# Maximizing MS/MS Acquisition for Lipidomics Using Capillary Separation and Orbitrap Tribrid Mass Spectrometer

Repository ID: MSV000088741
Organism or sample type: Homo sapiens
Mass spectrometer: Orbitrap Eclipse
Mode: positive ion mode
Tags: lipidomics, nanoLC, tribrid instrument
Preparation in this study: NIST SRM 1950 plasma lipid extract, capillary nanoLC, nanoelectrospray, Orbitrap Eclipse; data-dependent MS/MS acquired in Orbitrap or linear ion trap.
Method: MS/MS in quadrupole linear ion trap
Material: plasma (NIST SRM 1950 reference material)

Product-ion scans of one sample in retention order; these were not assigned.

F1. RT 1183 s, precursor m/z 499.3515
{"ms2": [[186.0291, 100], [443.2331, 27], [203.9991, 17], [165.9940, 15], [102.0490, 7], [442.2730, 5], [481.4300, 5], [184.1680, 5], [73.9200, 4], [123.1200, 4]]}

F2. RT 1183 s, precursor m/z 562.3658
{"ms2": [[74.0201, 100], [433.2820, 77], [377.2550, 73], [489.1971, 36], [489.5380, 15], [102.0580, 10], [88.0650, 10], [104.0710, 6], [321.0340, 4], [544.4221, 4]]}

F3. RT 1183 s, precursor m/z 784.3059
{"ms2": [[184.0741, 100], [95.0441, 66], [281.3081, 61], [329.1720, 59], [263.2780, 53], [81.0110, 45], [109.0870, 44], [328.2861, 41], [280.2721, 41], [97.0720, 40]]}

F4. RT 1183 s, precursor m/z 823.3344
{"ms2": [[423.2940, 100], [184.0701, 51], [489.8700, 38], [123.0880, 35], [240.1380, 35], [97.0610, 35], [196.2350, 34], [490.2770, 32], [81.0250, 31], [95.0820, 31]]}

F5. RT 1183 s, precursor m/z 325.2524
{"ms2": [[325.2550, 100], [269.2500, 31], [69.0510, 26], [56.9900, 24], [213.1371, 17], [307.2650, 9], [83.1020, 6], [95.0370, 6], [71.0011, 4], [149.1060, 4]]}

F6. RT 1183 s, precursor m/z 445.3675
{"ms2": [[203.1730, 100], [359.0100, 61], [204.1210, 54], [427.2550, 43], [185.0981, 23], [354.1480, 19], [73.0540, 16], [91.1281, 16], [71.0311, 15], [298.1690, 14]]}

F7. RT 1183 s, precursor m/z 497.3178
{"ms2": [[441.2331, 100], [184.1440, 71], [104.0820, 44], [185.0341, 18], [479.3531, 13], [105.1301, 12], [385.2021, 9], [86.0540, 4], [314.2220, 2]]}

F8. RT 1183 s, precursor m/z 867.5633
{"ms2": [[467.3250, 100], [183.9540, 19], [467.0110, 18], [807.3720, 8], [423.3430, 7], [202.1301, 7], [449.4391, 5], [801.6830, 5], [825.0430, 5], [534.6910, 4]]}

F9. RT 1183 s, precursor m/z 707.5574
{"ms2": [[341.3500, 100], [340.3890, 72], [284.2900, 12], [183.9510, 12], [123.1491, 10], [637.5331, 5], [133.0550, 4], [367.3600, 4], [367.7210, 4], [567.3170, 3]]}

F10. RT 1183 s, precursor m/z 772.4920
{"ms2": [[490.0710, 100], [534.0020, 39], [83.0630, 17], [69.0560, 15], [184.0341, 13], [216.1501, 11], [111.1271, 9], [85.0901, 7], [73.9610, 7], [70.9921, 6]]}

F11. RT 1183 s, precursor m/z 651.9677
{"ms2": [[551.9410, 100], [524.9590, 42], [467.8191, 29], [482.7981, 26], [583.9481, 21], [509.8800, 20], [425.8470, 17], [510.2310, 17], [383.9971, 16], [511.3311, 14]]}

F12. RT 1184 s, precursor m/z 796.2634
{"ms2": [[227.1620, 100], [184.0701, 47], [737.5500, 16], [613.3881, 10], [613.6960, 3], [227.7490, 3], [86.1150, 2], [778.7100, 2]]}

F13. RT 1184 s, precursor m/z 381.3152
{"ms2": [[325.2790, 100], [69.0561, 57], [97.0751, 56], [83.0660, 56], [80.9990, 47], [57.0531, 36], [135.0700, 35], [121.0570, 35], [269.1830, 33], [265.2270, 26]]}

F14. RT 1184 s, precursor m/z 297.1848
{"ms2": [[57.0401, 100], [227.0840, 93], [241.1021, 87], [279.1790, 78], [224.9630, 47], [223.0470, 37], [68.9680, 30], [91.0900, 28], [73.0590, 26], [71.0501, 26]]}

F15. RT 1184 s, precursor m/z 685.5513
{"ms2": [[570.5701, 100], [358.9610, 13], [430.0481, 11], [354.9410, 11], [360.0461, 10], [571.0140, 9], [148.9500, 7], [133.1331, 7], [429.1280, 6], [299.0930, 6]]}

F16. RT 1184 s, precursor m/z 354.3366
{"ms2": [[88.0411, 100], [298.2390, 53], [56.9691, 52], [242.0831, 37], [240.9520, 20], [86.9560, 15], [336.2780, 15], [58.9611, 15], [280.2141, 14], [70.9950, 13]]}

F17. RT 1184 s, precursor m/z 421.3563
{"ms2": [[365.1981, 100], [171.1250, 65], [71.0341, 57], [403.2341, 48], [172.2230, 34], [56.9451, 32], [149.9340, 31], [97.1340, 27], [95.0811, 27], [148.9470, 27]]}

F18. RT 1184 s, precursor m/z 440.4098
{"ms2": [[440.4091, 100], [340.2680, 52], [300.1850, 10], [283.1291, 10], [170.1070, 6], [85.0250, 6], [384.3230, 5], [88.9981, 4], [56.9261, 4], [133.1190, 4]]}

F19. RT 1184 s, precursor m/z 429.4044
{"ms2": [[231.0320, 100], [134.0730, 99], [299.0320, 54], [283.1151, 36], [267.0561, 36], [281.0700, 35], [215.0031, 33], [216.9780, 31], [358.9630, 28], [204.1160, 26]]}

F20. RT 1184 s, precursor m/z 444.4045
{"ms2": [[203.1470, 100], [185.0990, 27], [139.1320, 14], [353.2581, 14], [71.0131, 13], [297.1511, 12], [56.9520, 8], [121.0731, 5], [179.1490, 5], [315.2310, 4]]}

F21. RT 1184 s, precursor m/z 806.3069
{"ms2": [[184.0570, 100], [491.9751, 9], [95.0330, 8], [84.0380, 7], [86.1001, 7], [97.1071, 6], [100.1280, 6], [625.3911, 5], [139.8900, 5], [71.0911, 5]]}

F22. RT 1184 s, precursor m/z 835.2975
{"ms2": [[81.0120, 100], [357.0910, 49], [125.0840, 42], [279.2631, 38], [183.9501, 37], [95.0421, 36], [299.1561, 34], [241.2611, 33], [97.1301, 27], [355.1700, 23]]}

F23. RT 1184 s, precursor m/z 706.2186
{"ms2": [[210.1570, 100], [140.1180, 12], [154.0730, 10], [184.0390, 9], [489.9010, 4], [664.0440, 4], [100.0670, 4], [356.9930, 4], [68.9940, 4], [112.0871, 4]]}

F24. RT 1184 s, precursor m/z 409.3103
{"ms2": [[354.2520, 100], [298.2350, 46], [56.9840, 28], [272.0600, 19], [229.8840, 18], [336.1900, 15], [297.1560, 15], [154.0710, 14], [241.1210, 14], [242.1430, 13]]}

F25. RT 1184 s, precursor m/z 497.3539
{"ms2": [[442.3630, 100], [184.0441, 41], [102.0731, 32], [104.0540, 31], [441.3290, 19], [186.0710, 13], [184.9500, 12], [386.1050, 11], [480.3220, 11], [105.1330, 10]]}

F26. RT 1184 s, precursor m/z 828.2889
{"ms2": [[742.0931, 100], [184.0661, 37], [741.1490, 32], [644.1260, 20], [670.1761, 19], [647.5790, 15], [812.4020, 14], [81.0040, 11], [771.5690, 11], [307.1690, 9]]}

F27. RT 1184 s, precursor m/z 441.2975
{"ms2": [[385.3120, 100], [99.0340, 77], [158.9550, 35], [352.1110, 31], [381.2321, 31], [315.1931, 22], [57.0391, 20], [341.3441, 19], [181.0110, 16], [153.0510, 15]]}

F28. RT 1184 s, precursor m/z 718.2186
{"ms2": [[241.1370, 100], [184.0500, 77], [81.0620, 47], [240.1530, 47], [95.0910, 41], [97.1350, 40], [109.1451, 39], [387.8160, 28], [68.9660, 22], [196.1470, 22]]}

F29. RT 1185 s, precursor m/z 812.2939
{"ms2": [[698.2161, 100], [184.1600, 85], [616.0490, 36], [413.3020, 20], [612.1110, 20], [414.4700, 17], [641.9791, 17], [414.1320, 17], [598.2330, 12], [669.0690, 11]]}

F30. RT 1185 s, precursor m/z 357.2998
{"ms2": [[286.9250, 100], [115.0881, 88], [56.9440, 70], [73.0101, 67], [91.0560, 60], [339.3720, 54], [301.1920, 39], [71.0670, 38], [121.0311, 35], [149.0621, 35]]}
